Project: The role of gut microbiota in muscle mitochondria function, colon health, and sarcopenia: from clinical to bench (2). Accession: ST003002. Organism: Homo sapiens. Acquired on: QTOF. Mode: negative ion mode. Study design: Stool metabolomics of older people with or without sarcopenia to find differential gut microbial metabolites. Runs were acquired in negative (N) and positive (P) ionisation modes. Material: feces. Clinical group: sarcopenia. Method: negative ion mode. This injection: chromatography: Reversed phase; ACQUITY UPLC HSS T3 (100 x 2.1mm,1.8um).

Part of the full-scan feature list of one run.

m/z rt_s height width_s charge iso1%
583.180 309 7.0e2 3 - -
241.144 309 4.3e2 42 - -
430.227 309 4.0e2 9 - -
255.102 309 3.8e2 3 - -
447.204 310 9.0e2 3 - -
453.154 310 5.4e2 4 - -
689.338 310 3.7e2 9 - -
675.323 310 5.0e2 11 - -
493.298 310 4.2e2 8 - -
357.191 310 3.8e2 5 - -
170.885 311 4.1e2 6 - -
115.077 311 8.1e2 4 - -
555.189 311 4.2e2 3 - -
201.025 311 3.4e2 13 - -
427.232 311 3.0e2 9 - -
222.831 312 5.0e2 20 - -
687.358 312 4.7e2 6 - -
224.061 312 3.8e2 13 - -
395.198 312 3.5e2 4 - -
343.083 312 3.1e2 2 - -
657.347 312 9.5e2 3 1 41
224.827 312 3.2e2 10 - -
125.874 313 5.4e2 11 - -
705.369 313 3.9e2 9 - -
311.150 313 2.7e2 3 - -
327.217 313 2.6e2 4 - -
483.234 313 6.4e2 6 - -
331.167 313 5.7e2 3 - -
429.246 314 4.2e2 5 - -
536.211 314 3.4e2 2 - -
983.990 314 2.9e2 8 - -
174.121 314 7.0e2 21 - -
166.866 314 3.1e2 2 - -
220.845 315 4.5e2 47 - -
660.330 315 3.6e2 4 - -
357.101 315 1.4e3 4 - -
217.850 315 4.3e2 23 - -
341.196 316 4.5e2 40 - -
324.133 316 3.9e2 7 - -
431.180 316 6.4e2 7 - -
168.030 316 6.3e2 12 - -
605.296 316 5.0e2 3 - -
213.113 316 4.0e2 18 - -
179.841 316 2.4e2 3 - -
659.327 317 8.1e2 7 - -
257.138 317 3.7e2 4 - -
381.227 317 8.9e2 4 - -
477.997 317 5.7e2 3 - -
442.020 317 4.0e2 2 - -
117.929 317 3.6e2 10 - -
160.811 317 3.2e2 5 - -
439.269 317 2.7e2 4 - -
188.072 318 1.3e3 3 - -
476.001 318 6.0e2 2 - -
307.072 318 5.4e2 3 - -
429.152 318 4.6e2 2 - -
440.023 318 4.3e2 2 - -
425.253 318 9.5e2 3 - -
428.228 318 7.6e2 3 - -
401.210 318 5.3e2 3 - -
210.949 318 2.8e2 5 - -
407.137 319 1.1e3 3 - -
674.329 319 4.0e2 3 - -
357.191 319 3.8e2 4 - -
415.177 319 3.8e2 18 - -
409.134 319 3.4e2 3 - -
289.191 319 7.0e2 3 - -
492.291 319 4.5e2 19 - -
376.139 320 3.8e2 2 - -
256.821 320 3.2e2 6 - -
313.145 320 7.3e2 3 - -
369.912 320 3.2e2 3 - -
363.941 320 2.6e2 5 - -
307.049 321 1.1e3 4 - -
310.023 321 8.2e2 4 - -
313.165 321 6.1e2 5 - -
421.258 321 5.8e2 3 - -
283.004 321 4.9e2 2 - -
313.896 321 2.8e2 2 - -
321.110 321 1.3e3 2 - -
234.038 321 1.3e3 3 - -
311.898 321 8.4e2 4 - -
309.901 321 7.5e2 4 - -
397.096 321 5.7e2 2 - -
312.998 321 4.6e2 3 - -
377.069 321 4.3e2 8 - -
645.310 321 4.0e2 2 - -
400.070 321 3.1e2 2 - -
207.019 322 8.3e2 4 - -
430.225 322 6.0e2 7 - -
271.154 322 2.6e2 2 - -
445.189 322 1.3e3 3 - -
476.000 322 8.3e2 3 - -
269.009 322 5.6e2 2 - -
479.264 322 5.3e2 2 - -
673.342 322 5.2e2 5 - -
545.294 322 4.2e2 2 - -
442.021 322 3.1e2 2 - -
477.996 323 7.9e2 3 - -
243.160 323 3.8e2 31 - -
273.076 323 4.7e2 3 - -
429.152 323 4.5e2 2 - -
299.978 323 2.8e2 3 - -
367.211 323 2.7e2 3 - -
223.840 324 6.8e2 43 - -
427.233 324 2.9e2 6 - -
297.983 324 4.1e2 23 - -
583.295 324 3.4e2 8 - -
299.186 324 2.9e2 6 - -
210.950 325 3.7e2 4 - -
222.830 325 3.6e2 4 - -
514.891 325 3.2e2 18 - -
432.241 325 4.3e2 2 - -
385.222 325 3.4e2 14 - -
983.990 325 3.0e2 24 - -
407.280 326 1.4e3 3 1 35
203.832 326 5.2e2 61 - -
443.257 326 5.8e2 3 - -
194.956 326 3.7e2 5 - -
327.087 327 8.5e2 3 - -
173.082 327 3.8e2 5 - -
224.826 327 3.5e2 13 - -
313.129 327 3.3e2 2 - -
569.312 327 5.4e2 7 - -
117.020 327 5.3e2 177 - -
401.209 327 3.5e2 2 - -
179.841 327 3.2e2 11 - -
655.334 327 2.9e2 4 - -
515.267 328 6.2e2 3 - -
430.225 328 6.6e2 5 - -
225.113 328 4.3e2 4 - -
325.165 329 4.0e2 4 - -
379.212 329 8.1e2 3 - -
296.113 329 5.5e2 3 - -
409.222 329 2.9e2 11 - -
407.173 330 3.9e2 24 - -
258.819 330 3.5e2 8 - -
113.988 330 2.9e2 6 - -
373.092 331 1.3e3 4 - -
285.113 331 6.3e2 3 - -
436.087 331 3.5e2 2 - -
271.060 331 1.0e3 3 - -
345.227 331 7.7e2 4 - -
607.310 331 3.8e2 3 - -
321.180 331 3.3e2 2 - -
305.187 332 4.6e2 2 - -
315.160 332 9.6e2 5 - -
542.165 332 6.4e2 4 - -
378.154 332 6.2e2 5 - -
479.170 332 5.0e2 3 - -
173.013 332 3.9e2 22 - -
243.160 332 3.8e2 9 - -
405.264 333 7.9e2 4 - -
545.279 333 3.4e2 3 - -
540.149 333 2.8e2 2 - -
536.212 333 6.0e2 3 - -
429.247 333 3.5e2 4 - -
119.947 333 3.4e2 5 - -
323.185 333 3.4e2 3 - -
256.822 333 3.3e2 23 - -
981.016 333 3.0e2 7 - -
473.217 334 8.3e2 3 - -
611.342 334 5.2e2 4 - -
325.165 334 4.4e2 5 - -
170.885 334 3.9e2 14 - -
387.237 334 2.6e2 3 - -
217.850 334 4.5e2 11 - -
441.244 334 4.0e2 16 - -
211.946 335 3.7e2 8 - -
194.955 335 2.6e2 3 - -
327.217 335 9.6e2 10 - -
210.950 336 4.1e2 16 - -
657.346 336 5.0e2 3 - -
158.847 336 3.7e2 27 - -
259.155 336 3.6e2 9 - -
315.180 337 6.0e2 9 - -
591.232 337 3.3e2 3 - -
194.928 337 9.6e2 76 - -
718.334 337 9.1e2 4 1 41
781.330 337 5.6e2 4 - -
197.118 337 5.3e2 2 - -
335.197 337 5.2e2 2 - -
673.343 337 4.7e2 3 - -
754.311 337 2.8e2 3 - -
349.121 338 6.7e2 3 - -
383.206 338 4.6e2 20 - -
170.997 339 1.2e3 4 - -
201.834 339 6.9e2 46 - -
288.087 339 5.1e2 2 - -
172.994 339 4.7e2 4 - -
367.210 339 4.2e2 4 - -
194.956 339 3.3e2 4 - -
439.245 340 5.4e2 6 - -
528.342 340 4.0e2 2 - -
455.263 340 2.5e2 3 - -
466.264 340 1.1e3 6 1 33
420.165 340 7.8e2 4 - -
399.185 340 4.1e2 3 - -
423.274 341 6.5e2 4 - -
375.181 341 5.7e2 5 - -
